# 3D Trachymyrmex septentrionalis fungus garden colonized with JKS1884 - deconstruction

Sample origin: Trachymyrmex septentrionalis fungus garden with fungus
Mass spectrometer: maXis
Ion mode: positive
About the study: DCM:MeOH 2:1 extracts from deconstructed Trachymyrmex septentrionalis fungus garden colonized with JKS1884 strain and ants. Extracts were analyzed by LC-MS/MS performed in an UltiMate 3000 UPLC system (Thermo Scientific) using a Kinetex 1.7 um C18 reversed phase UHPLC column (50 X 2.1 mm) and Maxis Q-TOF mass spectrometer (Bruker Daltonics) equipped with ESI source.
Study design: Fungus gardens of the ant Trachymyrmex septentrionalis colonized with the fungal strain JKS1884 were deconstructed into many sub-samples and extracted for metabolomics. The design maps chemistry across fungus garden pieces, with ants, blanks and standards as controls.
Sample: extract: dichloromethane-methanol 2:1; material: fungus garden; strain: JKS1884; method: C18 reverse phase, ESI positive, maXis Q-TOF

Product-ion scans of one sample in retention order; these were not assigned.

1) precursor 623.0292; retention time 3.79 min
# >30%
477.990, 540.005, 558.016, 623.031
# 5-30%
289.945, 331.954, 351.961, 393.971, 413.978, 415.973, 455.989, 457.984, 475.994, 541.009
# <5%
329.959, 353.957, 373.963, 559.018

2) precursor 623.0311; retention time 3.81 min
# >30%
477.985, 540.000, 558.010, 623.026
# 5-30%
269.936, 289.940, 331.951, 351.958, 393.969, 413.975, 415.969, 455.984, 457.977, 475.988, 541.003
# <5%
311.948, 353.953, 373.962

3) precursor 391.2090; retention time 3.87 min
# >30%
178.052, 232.095, 391.206
# 5-30%
131.083, 145.102, 147.117, 166.052, 167.063, 187.141, 194.038, 202.101, 204.021, 222.038, 227.179, 234.113, 253.197, 371.179, 389.183

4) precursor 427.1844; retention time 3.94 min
# >30%
178.050, 234.113, 266.080
# 5-30%
167.080, 192.067, 202.107, 220.077, 235.114, 257.187, 267.081, 275.201, 285.186
# <5%
95.087, 171.121, 186.079, 229.194, 235.171, 269.099

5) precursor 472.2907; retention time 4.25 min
# >30%
202.108, 216.123, 258.170, 371.218
# 5-30%
99.044, 101.027, 123.115, 135.080, 145.050, 159.068, 201.113, 203.113, 217.124, 259.174, 284.188, 324.217, 472.295
# <5%
177.094

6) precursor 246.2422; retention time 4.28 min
# >30%
246.241
# 5-30%
99.085, 100.081, 121.100, 123.037, 123.118, 131.076, 141.071, 145.102, 156.185, 161.135, 184.208, 193.009, 199.052, 202.218, 214.089, 228.232, 238.126

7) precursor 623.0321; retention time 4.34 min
# >30%
477.989, 540.006, 558.017, 623.032
# 5-30%
289.942, 331.953, 351.960, 353.955, 393.971, 413.976, 415.972, 455.987, 457.984, 475.994, 478.986, 541.010
# <5%
287.947, 395.965

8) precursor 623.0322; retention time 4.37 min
# >30%
477.989, 540.005, 558.015, 623.031
# 5-30%
289.943, 331.953, 351.959, 393.971, 413.977, 415.972, 455.986, 457.982, 475.992, 541.008
# <5%
269.937, 287.948, 353.954, 395.966

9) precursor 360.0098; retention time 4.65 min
# >30%
185.071, 213.067
# 5-30%
167.043, 167.060, 186.074, 197.103, 202.090, 214.065, 257.064, 285.100, 314.125, 315.154, 316.162
# <5%
140.052, 155.109, 187.061, 274.033, 283.169

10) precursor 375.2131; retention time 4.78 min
# >30%
375.212
# 5-30%
105.072, 109.105, 133.104, 163.151, 175.110, 184.983, 207.132, 213.160, 229.055, 236.099, 271.206, 289.210, 296.295, 357.156, 357.200, 359.166, 373.201

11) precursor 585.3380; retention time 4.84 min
# >30%
216.123
# 5-30%
123.117, 159.066, 202.108, 217.125, 242.136, 324.215, 325.220, 371.218, 372.221, 585.341
# <5%
115.039, 124.121, 145.054, 176.095, 243.143, 298.201, 476.009

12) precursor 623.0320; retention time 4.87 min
# >30%
477.987, 540.005, 558.016, 623.031
# 5-30%
289.943, 331.954, 351.959, 393.969, 413.974, 415.973, 455.986, 457.986, 475.994, 541.008
# <5%
269.936, 291.935, 353.957, 395.964

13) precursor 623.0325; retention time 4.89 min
# >30%
477.989, 540.007, 558.018, 623.033
# 5-30%
289.944, 331.955, 351.960, 393.971, 413.977, 415.972, 455.988, 457.986, 475.993, 541.011
# <5%
287.947, 291.940, 395.967, 478.988

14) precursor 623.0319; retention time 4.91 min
# >30%
477.989, 540.006, 558.016, 623.033
# 5-30%
289.943, 331.953, 351.960, 353.958, 393.970, 413.976, 415.971, 455.986, 457.981, 475.994, 541.010
# <5%
125.993, 329.957, 395.966

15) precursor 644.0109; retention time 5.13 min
# >30%
333.203, 335.218
# 5-30%
334.208, 602.029, 644.012
# <5%
163.114, 207.108, 216.125, 257.113, 277.214, 310.169, 331.176, 349.170, 351.171, 351.214, 355.196, 361.185, 371.182

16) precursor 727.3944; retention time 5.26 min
# >30%
229.075, 247.086, 273.102
# 5-30%
211.066, 217.074, 227.060, 231.092, 233.063, 241.075, 253.073, 255.091, 257.072, 259.085, 271.086, 275.080, 283.085, 285.101, 349.167

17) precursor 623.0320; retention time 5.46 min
# >30%
477.989, 540.006, 558.017, 623.032
# 5-30%
289.942, 331.953, 351.959, 393.969, 413.975, 415.974, 455.986, 457.982, 475.993, 541.006
# <5%
287.948, 290.927, 478.986, 559.018

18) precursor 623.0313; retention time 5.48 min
# >30%
477.989, 540.006, 623.032
# 5-30%
289.943, 318.299, 331.954, 351.959, 393.970, 413.977, 415.971, 455.988, 457.985, 475.994, 541.008, 558.016
# <5%
329.960, 353.955, 559.019

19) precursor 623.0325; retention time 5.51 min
# >30%
477.988, 540.005, 558.016, 623.031
# 5-30%
289.942, 331.952, 351.959, 393.970, 413.975, 415.971, 455.988, 457.983, 475.992, 541.008
# <5%
353.955, 373.963, 395.966, 478.985

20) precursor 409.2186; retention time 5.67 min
# >30%
251.088
# 5-30%
95.087, 123.069, 157.096, 182.067, 197.050, 199.111, 206.042, 217.196, 220.914, 228.064, 237.162, 241.119, 252.095, 265.106, 267.159, 361.172, 407.183

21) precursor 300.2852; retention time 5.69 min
# >30%
252.270, 282.281, 283.284
# 5-30%
140.145, 157.096, 200.133, 211.152, 227.118, 241.162, 253.192, 253.267, 255.186, 261.182, 264.272, 265.239, 265.272, 280.301, 283.179

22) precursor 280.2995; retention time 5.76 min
# >30%
280.296
# 5-30%
95.088, 106.075, 107.050, 107.090, 116.111, 121.032, 123.121, 135.120, 152.071, 154.938, 156.176, 170.893, 177.137, 179.146, 209.157, 210.114, 238.248

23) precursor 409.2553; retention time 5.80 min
# >30%
281.136, 321.165
# 5-30%
123.080, 159.118, 169.052, 173.150, 183.056, 197.076, 197.135, 206.130, 253.160, 275.121, 282.138, 293.178, 295.159, 307.196, 319.134, 322.170

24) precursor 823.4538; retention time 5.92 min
# >30%
257.112, 370.197, 455.249
# 5-30%
128.073, 258.112, 266.152, 284.155, 342.205, 369.211, 371.203, 456.249
# <5%
197.080, 241.086, 328.183, 333.202, 479.265, 512.295, 514.329

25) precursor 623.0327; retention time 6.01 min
# >30%
477.990, 540.007, 558.018, 623.034
# 5-30%
289.942, 331.955, 351.960, 393.971, 413.978, 415.973, 455.987, 457.983, 475.995, 541.010
# <5%
290.926, 291.939, 333.951, 353.955

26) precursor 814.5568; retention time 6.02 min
# >30%
104.108, 459.247, 460.252, 518.320, 519.325
# 5-30%
135.121, 146.983, 185.096, 247.132, 312.148, 314.280, 346.337, 437.181, 475.221, 477.240, 520.340, 619.396
# <5%
105.114

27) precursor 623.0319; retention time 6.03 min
# >30%
477.988, 540.006, 623.032
# 5-30%
289.944, 331.955, 351.961, 393.969, 413.976, 415.971, 455.988, 457.984, 475.993, 541.008, 558.017
# <5%
287.948, 333.948, 353.953, 478.985

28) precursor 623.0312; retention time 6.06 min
# >30%
477.989, 540.006, 558.016, 623.032
# 5-30%
331.954, 333.947, 351.960, 393.970, 413.975, 415.971, 455.987, 457.979, 475.993, 541.009
# <5%
289.943, 353.954, 373.966, 478.988

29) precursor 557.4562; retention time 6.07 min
# >30%
557.453
# 5-30%
105.068, 119.087, 135.117, 159.117, 163.149, 173.130, 175.148, 211.148, 213.166, 215.180, 225.160, 231.211, 263.199, 279.230, 317.250, 473.364, 474.375

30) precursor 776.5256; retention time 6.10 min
# >30%
776.528
# 5-30%
206.125, 407.262, 463.278, 465.307, 479.206, 774.476
# <5%
127.074, 135.114, 184.072, 186.077, 206.025, 245.159, 356.229, 397.237, 463.223, 467.275, 483.296

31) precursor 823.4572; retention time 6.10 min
# >30%
206.128, 257.116, 335.218, 370.195, 455.249, 509.317
# 5-30%
107.090, 153.087, 207.127, 258.119, 271.135, 284.163, 351.182, 369.161, 369.213, 510.313, 511.326, 513.318

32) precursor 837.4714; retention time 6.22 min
# >30%
271.129, 384.211, 469.265
# 5-30%
142.087, 266.150, 272.128, 284.156, 356.217, 369.214, 385.215, 470.271
# <5%
215.138, 257.112, 271.086, 357.215, 370.200, 377.323, 455.248

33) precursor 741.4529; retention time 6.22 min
# >30%
215.174, 271.128, 384.211, 469.266, 645.435
# 5-30%
142.088, 167.110, 216.178, 257.115, 272.130, 356.223, 369.206, 370.202, 385.207, 455.252, 470.267, 471.267, 646.436

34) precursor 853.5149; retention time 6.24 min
# >30%
355.197, 381.248, 440.249, 612.409, 613.412, 653.363
# 5-30%
256.129, 296.198, 441.256, 442.263, 509.306, 568.311, 654.365, 655.377, 724.399, 725.403, 809.453, 810.459

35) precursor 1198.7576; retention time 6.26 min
# >30%
1198.753
# 5-30%
239.105, 257.127, 370.198
# <5%
129.066, 187.106, 216.111, 220.110, 249.161, 279.165, 282.183, 296.090, 297.138, 317.216, 399.251, 464.218, 915.461, 927.530

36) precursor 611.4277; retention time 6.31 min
# >30%
211.143, 317.207, 324.227
# 5-30%
183.149, 197.126, 201.158, 212.150, 296.197, 297.202, 310.213, 318.211, 325.227, 381.250, 409.283
# <5%
184.152, 215.141, 299.205, 410.287

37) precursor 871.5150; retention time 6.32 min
# >30%
355.196, 440.252, 441.254, 634.393, 635.390, 667.375
# 5-30%
211.150, 256.130, 296.199, 442.259, 531.296, 568.309, 612.408, 648.413, 668.382, 823.458, 824.470, 869.579

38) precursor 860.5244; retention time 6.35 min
# >30%
355.196, 381.249, 440.251, 626.423, 627.426, 653.361
# 5-30%
256.130, 296.197, 441.253, 442.264, 509.308, 568.309, 654.367, 666.419, 724.400, 725.401, 809.452, 810.457

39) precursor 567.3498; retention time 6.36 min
# >30%
270.145
# 5-30%
101.072, 114.093, 142.085, 214.156, 215.152, 242.151, 271.152, 323.211, 383.227, 564.642
# <5%
151.079, 243.144, 272.147, 355.235, 384.230, 482.303, 565.665

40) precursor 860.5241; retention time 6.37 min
# >30%
296.196, 355.197, 381.250, 440.251, 509.309, 626.423, 627.428, 653.363, 809.454
# 5-30%
256.130, 441.255, 442.264, 454.265, 612.407, 654.364, 655.375, 724.398, 810.462

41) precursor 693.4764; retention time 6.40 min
# >30%
693.477
# <5%
371.207, 427.216, 480.270, 579.337, 580.345, 593.359, 676.432, 690.403, 691.413

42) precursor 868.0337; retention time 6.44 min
# >30%
355.197, 381.249, 440.250, 626.424, 627.426, 667.378, 668.379
# 5-30%
256.128, 296.197, 441.253, 442.266, 454.265, 509.308, 568.312, 612.407, 666.417, 738.416, 823.469

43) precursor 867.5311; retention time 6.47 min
# >30%
256.129, 296.197, 355.196, 381.250, 440.250, 442.268, 454.264, 626.423, 667.382
# 5-30%
441.250, 509.309, 568.308, 612.406, 627.435, 666.420, 668.377, 738.422, 823.461

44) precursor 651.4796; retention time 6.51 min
# >30%
207.100
# 5-30%
208.103, 337.235, 338.238
# <5%
319.230, 341.208, 353.195, 371.210, 649.448

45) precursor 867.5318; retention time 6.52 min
# >30%
256.130, 355.196, 381.252, 454.265, 455.267, 612.409, 626.425, 667.375
# 5-30%
184.073, 296.197, 369.210, 442.261, 509.310, 627.429, 668.379, 738.424, 823.466, 824.469

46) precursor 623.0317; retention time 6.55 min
# >30%
477.988, 540.006, 558.017, 623.031
# 5-30%
269.936, 289.943, 331.951, 351.959, 393.970, 413.975, 415.973, 455.987, 457.982, 475.992, 541.008
# <5%
287.945, 353.956, 478.986

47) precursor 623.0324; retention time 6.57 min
# >30%
477.988, 540.005, 558.016, 623.031
# 5-30%
287.949, 289.943, 296.197, 331.954, 351.959, 393.971, 413.976, 415.972, 455.988, 475.993, 478.990, 541.007
# <5%
395.966, 457.981

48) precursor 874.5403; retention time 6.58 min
# >30%
355.198, 454.266, 626.425, 681.392
# 5-30%
256.129, 296.197, 356.201, 381.250, 442.264, 455.268, 509.306, 582.325, 627.426, 669.394, 682.393, 752.438, 837.482, 838.480

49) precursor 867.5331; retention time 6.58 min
# >30%
296.193, 369.210, 381.246, 454.267, 626.424, 667.379
# 5-30%
270.146, 382.257, 442.261, 455.271, 509.308, 612.409, 627.417, 666.421, 668.388, 681.396, 738.410, 823.471

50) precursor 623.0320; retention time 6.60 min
# >30%
477.989, 540.006, 558.017, 623.031
# 5-30%
289.943, 331.953, 351.959, 393.971, 413.977, 415.972, 455.986, 457.984, 475.992, 541.006
# <5%
269.937, 353.957, 478.985, 559.017

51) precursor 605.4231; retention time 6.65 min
# >30%
605.423
# <5%
105.075, 107.087, 142.091, 165.096, 171.112, 207.102, 215.123, 243.127, 263.203, 271.134, 297.345, 341.178, 365.238, 437.213, 467.304, 603.302, 603.336

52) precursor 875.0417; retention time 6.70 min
# >30%
270.145, 369.213, 381.251, 454.264, 626.425, 627.428, 681.395
# 5-30%
184.073, 296.197, 382.248, 442.261, 455.272, 509.306, 582.325, 682.395, 752.426, 753.434, 837.477

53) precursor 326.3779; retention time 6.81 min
# >30%
326.376
# 5-30%
135.080, 186.223, 310.341
# <5%
95.093, 109.099, 123.039, 137.036, 148.119, 149.133, 163.111, 173.082, 177.097, 190.068, 254.283, 265.257, 267.118, 324.331

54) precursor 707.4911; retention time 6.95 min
# >30%
707.490
# 5-30%
184.075, 235.128
# <5%
151.087, 151.114, 229.150, 236.097, 261.145, 265.104, 277.113, 342.374, 363.277, 365.262, 409.249, 416.234, 619.427, 645.430, 705.497

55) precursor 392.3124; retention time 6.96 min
# >30%
136.072, 150.088, 164.106, 178.120, 192.136, 221.177, 250.174, 276.193, 290.210
# 5-30%
108.043, 137.081, 179.126, 206.150, 235.146, 249.160, 374.301, 375.303, 392.314

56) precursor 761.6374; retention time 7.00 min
# >30%
262.177, 392.312
# 5-30%
263.181, 374.302, 393.317
# <5%
192.137, 221.175, 250.178, 264.183, 375.305

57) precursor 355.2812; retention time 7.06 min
# >30%
338.377, 355.281
# 5-30%
296.330, 297.338, 339.379
# <5%
100.113, 258.169, 311.297

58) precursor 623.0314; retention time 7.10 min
# >30%
475.994, 477.990, 540.006, 558.017, 623.034
# 5-30%
269.935, 287.948, 289.943, 331.954, 351.959, 353.953, 393.970, 395.968, 413.976, 415.972, 455.987, 457.980, 541.008

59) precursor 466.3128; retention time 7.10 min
# >30%
265.252, 406.293, 407.299, 466.310
# 5-30%
95.091, 135.118, 193.088, 201.126, 210.074, 225.043, 225.188, 264.266, 266.250, 300.058, 324.291, 342.298, 384.309, 388.288

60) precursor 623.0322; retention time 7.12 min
# >30%
477.990, 540.008, 558.019, 623.032
# 5-30%
289.943, 291.940, 331.955, 351.961, 393.972, 413.978, 415.975, 455.987, 457.986, 475.994, 478.989, 541.009
# <5%
269.938, 559.019
